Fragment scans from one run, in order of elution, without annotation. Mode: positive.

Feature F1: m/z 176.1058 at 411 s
135.079 <1000>
176.106 <684>
134.071 <377>
82.053 <247>
95.061 <138>
94.053 <90>
136.084 <78>
153.090 <67>
119.049 <61>
108.068 <57>
161.082 <42>
129.147 <38>
93.045 <33>
135.032 <33>
120.056 <31>

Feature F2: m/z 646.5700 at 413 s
200.237 <1000>
89.060 <260>
133.088 <136>
283.268 <128>
311.300 <113>
201.244 <109>
517.319 <81>
125.001 <52>
117.093 <47>
85.103 <47>
87.045 <47>
199.172 <41>
177.114 <40>
89.055 <39>
95.087 <36>
101.061 <34>
81.071 <31>

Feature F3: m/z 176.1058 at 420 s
135.079 <1000>
176.106 <554>
134.071 <505>
82.053 <285>
95.061 <224>
119.049 <143>
94.053 <120>
129.147 <90>
136.087 <80>
107.968 <76>
135.032 <67>
108.070 <67>
93.046 <59>
120.057 <55>
153.092 <54>
161.084 <53>
153.939 <46>

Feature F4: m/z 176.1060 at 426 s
135.079 <1000>
176.106 <607>
134.071 <488>
82.053 <238>
95.061 <227>
119.050 <207>
129.149 <168>
136.088 <160>
94.053 <103>
107.968 <93>
88.023 <84>
135.034 <79>
161.085 <73>
109.077 <71>
108.070 <67>
93.023 <60>
122.073 <58>
91.056 <54>
93.046 <52>
153.091 <50>
153.939 <33>
83.062 <32>
120.057 <31>
128.145 <31>

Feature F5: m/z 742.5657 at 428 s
311.294 <1000>
312.298 <254>
89.060 <228>
133.088 <137>
283.268 <64>
97.103 <59>
87.045 <55>
200.240 <49>
85.103 <44>
117.093 <42>
177.114 <41>
81.071 <38>
95.087 <33>

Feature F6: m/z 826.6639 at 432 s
395.388 <1000>
396.391 <307>
89.060 <265>
133.086 <223>
200.237 <144>
87.045 <83>
81.071 <66>
395.338 <52>
95.087 <47>
396.344 <31>

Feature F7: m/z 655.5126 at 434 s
655.511 <1000>
311.294 <958>
312.298 <391>
200.237 <289>
89.061 <254>
133.088 <171>
283.263 <165>
85.102 <119>
87.045 <112>
130.161 <95>
313.305 <70>
270.320 <69>
117.092 <41>
97.102 <39>
535.328 <36>
284.270 <34>
177.114 <33>
536.330 <31>
91.927 <30>
131.071 <30>
115.077 <29>

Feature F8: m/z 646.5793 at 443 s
164.921 <1000>
200.237 <643>
232.908 <463>
131.070 <405>
117.093 <320>
142.939 <276>
175.133 <208>
115.077 <180>
89.061 <170>
101.061 <160>
103.077 <114>
527.360 <107>
189.113 <83>
233.178 <65>
133.087 <55>
311.299 <48>
201.242 <48>
87.045 <48>
291.218 <45>
614.416 <43>
447.350 <39>
528.363 <36>
247.157 <35>
133.103 <35>
491.242 <34>
171.104 <33>
158.966 <32>

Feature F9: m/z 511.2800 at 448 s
142.939 <1000>
200.237 <370>
89.060 <161>
133.088 <83>
85.103 <42>

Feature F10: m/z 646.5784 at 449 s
164.920 <1000>
232.908 <341>
142.940 <231>
131.070 <213>
101.060 <195>
200.240 <185>
117.091 <134>
115.076 <84>
614.070 <83>
175.135 <65>
89.061 <59>
233.179 <52>
87.045 <43>
614.415 <40>
133.087 <35>

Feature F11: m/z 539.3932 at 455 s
539.396 <1000>
283.268 <18>
89.061 <13>

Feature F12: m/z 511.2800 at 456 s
142.939 <1000>
200.237 <388>
89.060 <109>
133.086 <51>
85.102 <43>

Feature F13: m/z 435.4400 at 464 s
200.237 <1000>
201.240 <135>
270.315 <115>

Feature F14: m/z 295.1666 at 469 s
232.927 <1000>
250.937 <855>
213.113 <801>
295.166 <489>
254.140 <232>
204.933 <170>
237.113 <153>
290.877 <149>
246.888 <129>
84.961 <127>
214.117 <123>
222.942 <116>
194.948 <93>
214.921 <90>
107.061 <89>
148.087 <87>
176.937 <81>
172.089 <73>
272.869 <64>
118.943 <61>
158.928 <60>
200.883 <59>
164.948 <58>
136.953 <56>
231.903 <48>
186.922 <47>
244.889 <44>
90.948 <42>

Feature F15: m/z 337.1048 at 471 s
337.104 <1000>
296.150 <973>
149.071 <433>
290.877 <343>
272.873 <268>
292.875 <228>
274.869 <220>
213.114 <158>
246.888 <145>
315.885 <123>
248.884 <116>
164.948 <107>
232.928 <102>
314.861 <98>
297.153 <91>
118.944 <82>
136.955 <68>
308.813 <64>
84.961 <63>
250.943 <63>
254.144 <60>
264.884 <55>
262.887 <53>
314.822 <53>
200.884 <49>
228.880 <49>
214.100 <42>
124.088 <37>

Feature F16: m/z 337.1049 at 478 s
337.104 <1000>
315.886 <105>
296.150 <92>
314.858 <47>
314.821 <33>
308.812 <31>
149.072 <23>
251.852 <21>
84.961 <20>
326.821 <18>
331.865 <18>
292.878 <18>
290.880 <17>
297.878 <16>
274.868 <15>
272.871 <15>
270.868 <13>

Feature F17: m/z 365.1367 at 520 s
365.136 <1000>
90.978 <403>
84.961 <76>
140.070 <75>
168.874 <74>
90.973 <73>
82.100 <66>

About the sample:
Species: Homo sapiens
MS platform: Q Exactive
Preparation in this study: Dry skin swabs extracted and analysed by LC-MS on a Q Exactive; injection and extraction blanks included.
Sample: time: 0 days since placement; material: skin swab, left hip (dry swab); clinical group: pre rupture
Title: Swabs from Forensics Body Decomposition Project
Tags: Corpse, Swab, Decomposition
